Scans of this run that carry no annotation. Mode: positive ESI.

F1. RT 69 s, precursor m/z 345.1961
M/Z,I(rel) %
161.0570,7
189.1207,12
191.1351,19
201.1395,8
235.0952,7
237.0950,10
251.2129,10
267.1185,14
277.0864,9
285.2178,7
295.1459,48
296.1631,12
307.1769,7
313.1764,49
314.1584,6
325.1807,14
327.1869,100
328.1983,20

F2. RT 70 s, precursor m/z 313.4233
M/Z,I(rel) %
109.1263,100
111.0696,25
123.0948,60
151.1705,48
160.9593,23
180.0117,24
187.1157,33
189.1151,25
199.9907,25
212.9879,24
218.0406,42
251.9366,22
257.2585,42
271.0844,22
281.0127,27
294.0773,31
295.1572,76
297.3288,28

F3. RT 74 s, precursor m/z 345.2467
M/Z,I(rel) %
189.0621,15
191.1174,22
201.1740,12
235.1292,15
237.0524,13
251.1788,13
253.1781,10
277.1902,23
285.1255,13
295.1481,80
296.1386,27
307.0995,8
309.1900,11
313.1823,47
314.1949,11
325.1489,13
327.1677,100
328.1811,26

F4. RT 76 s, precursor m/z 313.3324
M/Z,I(rel) %
103.0548,27
149.0991,59
172.2054,52
187.1670,33
214.0872,26
218.1235,27
238.9929,42
257.1735,100
263.9476,26
267.0806,28
277.1441,42
279.7722,25
281.0538,25
284.9612,25
293.0556,54
294.0823,53
295.1468,48
299.0125,30

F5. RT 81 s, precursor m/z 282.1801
M/Z,I(rel) %
109.1188,12
135.0111,12
137.0992,13
149.0290,14
153.0224,16
180.0301,41
181.0634,11
191.1527,10
194.9996,10
205.0360,15
220.0599,15
245.1386,31
247.2135,73
248.1760,16
263.1663,75
263.8349,10
264.1705,15
265.2049,100

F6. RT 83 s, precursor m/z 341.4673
M/Z,I(rel) %
111.0725,38
123.0960,23
143.0288,22
156.0518,23
205.1468,28
231.1346,40
281.0676,56
282.3392,39
285.3549,26
307.0581,36
312.1752,53
313.0966,28
319.0600,26
320.2406,25
321.8555,27
322.1320,100
325.0401,40
328.7717,23

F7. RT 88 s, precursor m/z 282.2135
M/Z,I(rel) %
109.0421,14
114.0860,12
125.0684,12
135.0808,27
139.1161,15
149.0981,31
163.1743,19
167.1405,15
180.0488,38
197.0845,12
204.9806,12
245.2135,52
247.1879,100
248.1478,17
248.9892,30
263.1575,85
264.1878,20
265.1458,62

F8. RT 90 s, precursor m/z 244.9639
M/Z,I(rel) %
102.0188,16
120.0183,100
140.9548,24
141.1719,36
155.1064,19
172.1662,25
187.1783,21
189.0785,36
198.2094,21
199.1156,20
206.1788,16
215.1067,23
217.1264,66
225.1233,32
226.0803,19
227.0846,45
227.9444,43
228.9907,36

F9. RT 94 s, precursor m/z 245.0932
M/Z,I(rel) %
109.1467,14
120.1109,99
121.0976,25
149.0560,12
155.9590,12
159.0703,23
164.1161,28
175.1105,12
183.8969,12
188.9634,23
193.1058,26
203.0219,16
215.0430,14
217.1331,100
224.9801,18
225.9763,36
226.9689,29
233.9180,18

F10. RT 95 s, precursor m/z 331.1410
M/Z,I(rel) %
189.1843,6
201.1415,2
203.0468,2
237.2676,4
255.2665,4
270.1917,2
275.1330,2
277.1284,3
283.1004,3
284.0731,2
293.1113,7
295.1136,15
296.0877,4
311.1420,13
312.1088,2
313.2100,100
314.2119,10

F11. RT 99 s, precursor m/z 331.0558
M/Z,I(rel) %
165.0252,3
189.1292,3
191.1176,2
201.1991,2
273.1061,3
293.2436,2
295.1334,13
296.1178,2
309.2719,2
311.1777,10
312.1475,5
313.1817,100
314.1018,6

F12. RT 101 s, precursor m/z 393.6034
M/Z,I(rel) %
134.0550,26
148.9408,11
209.0293,24
211.1533,11
251.1679,16
267.1118,19
268.1036,100
269.1140,23
309.1554,9
322.2798,30
334.0556,10
335.1563,26
374.1225,14
375.0475,16
375.2577,9
376.2688,29
377.3354,11
378.2618,13

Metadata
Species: Fungi
Acquired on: amaZon X
Preparation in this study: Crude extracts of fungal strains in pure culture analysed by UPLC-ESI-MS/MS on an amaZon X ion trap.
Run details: method: UPLC-ESI-MS/MS, amaZon X; material: crude extract of pure fungal culture; setting: root endosphere isolate
Title: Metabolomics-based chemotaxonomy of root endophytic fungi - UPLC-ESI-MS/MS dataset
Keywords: Endophytes, Fungi
Accession: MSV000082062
